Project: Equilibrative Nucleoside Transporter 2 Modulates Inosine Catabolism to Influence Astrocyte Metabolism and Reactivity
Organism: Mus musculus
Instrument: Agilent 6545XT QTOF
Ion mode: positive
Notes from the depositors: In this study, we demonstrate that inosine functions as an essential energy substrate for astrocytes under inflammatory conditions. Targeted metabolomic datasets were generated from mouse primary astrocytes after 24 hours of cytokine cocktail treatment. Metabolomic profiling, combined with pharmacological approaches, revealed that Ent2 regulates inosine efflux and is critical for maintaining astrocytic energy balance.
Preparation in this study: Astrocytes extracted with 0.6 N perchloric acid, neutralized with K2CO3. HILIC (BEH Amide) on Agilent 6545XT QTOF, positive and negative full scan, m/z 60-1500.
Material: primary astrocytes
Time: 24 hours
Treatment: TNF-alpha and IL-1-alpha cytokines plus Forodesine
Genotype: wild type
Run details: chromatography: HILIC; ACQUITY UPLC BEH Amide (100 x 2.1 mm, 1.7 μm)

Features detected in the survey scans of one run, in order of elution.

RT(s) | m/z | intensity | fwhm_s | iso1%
838 | 113.115 | 3.1e2 | 3 | -
838 | 107.086 | 2.7e2 | 2 | -
838 | 184.920 | 2.7e2 | 3 | -
839 | 99.044 | 4.3e2 | 14 | -
839 | 75.092 | 3.5e2 | 11 | -
841 | 183.102 | 3.6e2 | 8 | -
841 | 110.059 | 3.2e2 | 3 | -
841 | 79.054 | 3.1e2 | 6 | -
842 | 82.065 | 3.3e2 | 12 | -
842 | 100.083 | 2.9e2 | 2 | -
842 | 169.134 | 2.5e2 | 3 | -
843 | 162.899 | 3.5e2 | 12 | -
843 | 217.104 | 3.1e2 | 11 | -
844 | 77.038 | 4.0e2 | 16 | -
844 | 137.106 | 3.0e2 | 4 | -
845 | 129.102 | 1.1e3 | 31 | -
846 | 74.096 | 1.0e3 | 33 | -
846 | 483.415 | 2.7e2 | 7 | -
848 | 124.076 | 5.3e2 | 7 | -
848 | 91.054 | 3.8e2 | 9 | -
850 | 81.913 | 4.6e2 | 58 | -
850 | 159.168 | 3.8e2 | 32 | -
850 | 94.065 | 4.9e2 | 14 | -
851 | 107.086 | 3.1e2 | 5 | -
851 | 99.044 | 3.8e2 | 5 | -
852 | 96.080 | 3.0e2 | 5 | -
852 | 142.122 | 3.5e2 | 4 | -
852 | 120.982 | 3.3e2 | 11 | -
852 | 78.956 | 2.8e2 | 4 | -
853 | 174.160 | 4.0e2 | 19 | -
853 | 184.920 | 3.2e2 | 3 | -
853 | 156.139 | 3.5e2 | 6 | -
856 | 73.084 | 3.0e2 | 5 | -
856 | 97.065 | 4.1e2 | 4 | -
856 | 322.831 | 2.8e2 | 3 | -
857 | 124.076 | 5.1e2 | 9 | -
857 | 77.039 | 3.0e2 | 3 | -
858 | 485.430 | 4.4e2 | 44 | -
858 | 123.091 | 3.8e2 | 5 | -
858 | 110.096 | 3.4e2 | 31 | -
859 | 93.070 | 2.6e2 | 5 | -
861 | 156.139 | 3.7e2 | 6 | -
861 | 483.413 | 2.8e2 | 11 | -
861 | 388.804 | 2.6e2 | 8 | -
861 | 73.085 | 3.4e2 | 6 | -
862 | 118.122 | 3.2e2 | 8 | -
862 | 217.104 | 4.1e2 | 50 | -
863 | 195.123 | 3.3e2 | 2 | -
865 | 110.071 | 2.8e2 | 5 | -
866 | 78.956 | 3.3e2 | 7 | -
867 | 195.137 | 2.9e2 | 3 | -
868 | 94.065 | 3.6e2 | 4 | -
869 | 393.286 | 2.7e2 | 10 | -
869 | 388.802 | 3.1e2 | 2 | -
870 | 391.284 | 3.5e2 | 10 | -
872 | 119.088 | 2.9e2 | 3 | -
872 | 140.002 | 2.5e2 | 6 | -
873 | 184.180 | 4.2e2 | 64 | -
873 | 96.080 | 3.9e2 | 5 | -
874 | 97.065 | 6.4e2 | 12 | -
876 | 91.054 | 2.9e2 | 4 | -
877 | 124.076 | 7.0e2 | 15 | -
877 | 112.076 | 3.3e2 | 6 | -
878 | 112.095 | 4.7e2 | 108 | -
879 | 118.122 | 3.3e2 | 8 | -
879 | 322.830 | 2.8e2 | 5 | -
879 | 213.207 | 3.3e2 | 5 | -
879 | 169.133 | 2.6e2 | 5 | -
880 | 158.997 | 3.3e2 | 5 | -
882 | 169.086 | 3.0e2 | 7 | -
883 | 282.838 | 2.9e2 | 4 | -
883 | 91.054 | 3.0e2 | 9 | -
884 | 97.065 | 5.7e2 | 19 | -
884 | 82.914 | 3.9e2 | 37 | -
884 | 118.122 | 3.3e2 | 4 | -
884 | 241.002 | 4.1e2 | 36 | -
884 | 123.055 | 3.2e2 | 3 | -
885 | 110.071 | 4.4e2 | 38 | -
885 | 109.064 | 3.6e2 | 4 | -
885 | 156.139 | 3.1e2 | 5 | -
886 | 388.802 | 2.7e2 | 7 | -
887 | 94.065 | 3.3e2 | 4 | -
887 | 82.065 | 3.1e2 | 7 | -
887 | 119.088 | 2.8e2 | 4 | -
888 | 195.138 | 3.8e2 | 15 | -
890 | 77.038 | 4.3e2 | 9 | -
890 | 95.060 | 3.3e2 | 6 | -
890 | 112.076 | 2.7e2 | 13 | -
892 | 485.430 | 2.7e2 | 6 | -
892 | 322.831 | 3.2e2 | 9 | -
892 | 93.070 | 3.0e2 | 3 | -
892 | 169.133 | 2.8e2 | 12 | -
894 | 139.051 | 2.8e2 | 7 | -
894 | 104.071 | 3.3e2 | 3 | -
894 | 184.920 | 3.3e2 | 10 | -
894 | 169.086 | 2.5e2 | 8 | -
895 | 109.101 | 3.5e2 | 12 | -
895 | 119.087 | 3.2e2 | 9 | -
895 | 118.122 | 3.6e2 | 15 | -
895 | 485.429 | 3.4e2 | 2 | -
895 | 101.060 | 2.6e2 | 3 | -
895 | 449.358 | 2.6e2 | 5 | -
896 | 96.080 | 2.9e2 | 10 | -
897 | 81.913 | 4.2e2 | 49 | -
897 | 393.286 | 3.3e2 | 18 | -
897 | 180.979 | 3.4e2 | 5 | -
899 | 225.132 | 2.9e2 | 6 | -
899 | 322.830 | 2.9e2 | 8 | -
899 | 99.044 | 2.9e2 | 4 | -
900 | 117.110 | 4.5e2 | 55 | -
901 | 184.920 | 3.2e2 | 7 | -
901 | 156.139 | 3.2e2 | 6 | -
902 | 77.038 | 3.2e2 | 5 | -
902 | 282.839 | 2.7e2 | 9 | -
903 | 184.180 | 4.3e2 | 26 | -
903 | 393.285 | 3.4e2 | 8 | -
903 | 79.054 | 2.7e2 | 3 | -
905 | 96.081 | 2.7e2 | 3 | -
906 | 112.076 | 3.0e2 | 3 | -
907 | 97.065 | 7.3e2 | 3 | -
907 | 100.076 | 3.6e2 | 3 | -
908 | 78.956 | 3.4e2 | 11 | -
909 | 119.088 | 3.0e2 | 5 | -
909 | 217.104 | 3.6e2 | 14 | -
911 | 153.138 | 3.6e2 | 17 | -
911 | 96.081 | 2.6e2 | 8 | -
912 | 93.070 | 2.5e2 | 4 | -
913 | 99.044 | 3.2e2 | 6 | -
913 | 101.060 | 3.3e2 | 4 | -
916 | 93.070 | 2.9e2 | 8 | -
916 | 184.920 | 3.3e2 | 7 | -
916 | 79.054 | 3.2e2 | 4 | -
918 | 241.002 | 3.9e2 | 33 | -
918 | 225.131 | 3.2e2 | 5 | -
919 | 183.102 | 3.3e2 | 3 | -
919 | 94.065 | 2.8e2 | 5 | -
920 | 217.104 | 3.3e2 | 10 | -
920 | 425.362 | 2.8e2 | 3 | -
922 | 97.065 | 6.5e2 | 19 | -
922 | 99.044 | 3.4e2 | 7 | -
922 | 225.131 | 3.3e2 | 4 | -
922 | 213.207 | 3.1e2 | 6 | -
922 | 322.831 | 3.1e2 | 8 | -
922 | 340.882 | 2.5e2 | 4 | -
923 | 184.920 | 3.4e2 | 4 | -
924 | 447.343 | 2.7e2 | 5 | -
924 | 156.139 | 3.2e2 | 4 | -
924 | 101.008 | 2.7e2 | 5 | -
925 | 142.122 | 4.7e2 | 5 | -
926 | 113.060 | 4.1e2 | 36 | -
926 | 96.080 | 3.4e2 | 7 | -
927 | 100.076 | 4.9e2 | 15 | -
928 | 388.803 | 2.8e2 | 5 | -
928 | 485.429 | 3.0e2 | 8 | -
929 | 77.038 | 3.4e2 | 14 | -
930 | 195.138 | 3.6e2 | 25 | -
930 | 104.071 | 2.8e2 | 7 | -
931 | 156.139 | 3.5e2 | 5 | -
932 | 124.076 | 4.9e2 | 6 | -
932 | 99.044 | 3.2e2 | 7 | -
933 | 169.133 | 3.7e2 | 9 | -
933 | 77.039 | 4.2e2 | 4 | -
934 | 93.070 | 3.3e2 | 9 | -
934 | 112.076 | 2.4e2 | 3 | -
935 | 393.286 | 3.5e2 | 29 | -
936 | 82.914 | 2.9e2 | 16 | -
937 | 143.018 | 2.5e2 | 4 | -
938 | 425.362 | 2.9e2 | 4 | -
938 | 184.920 | 2.9e2 | 6 | -
939 | 184.180 | 3.9e2 | 10 | -
939 | 169.086 | 3.0e2 | 4 | -
940 | 217.104 | 3.2e2 | 21 | -
940 | 96.080 | 3.4e2 | 5 | -
940 | 109.064 | 3.3e2 | 6 | -
942 | 109.101 | 4.4e2 | 9 | -
943 | 393.285 | 3.2e2 | 3 | -
943 | 184.920 | 3.0e2 | 14 | -
945 | 91.054 | 3.9e2 | 15 | -
947 | 169.086 | 3.8e2 | 10 | -
947 | 118.122 | 3.0e2 | 14 | -
947 | 139.051 | 2.7e2 | 6 | -
948 | 169.133 | 3.0e2 | 11 | -
948 | 113.060 | 3.4e2 | 14 | -
949 | 425.362 | 3.4e2 | 14 | -
950 | 99.044 | 3.8e2 | 11 | -
951 | 123.055 | 2.8e2 | 6 | -
951 | 195.138 | 3.7e2 | 14 | -
952 | 82.914 | 4.2e2 | 11 | -
952 | 393.285 | 3.0e2 | 4 | -
953 | 142.141 | 3.6e2 | 7 | -
957 | 109.101 | 3.1e2 | 3 | -
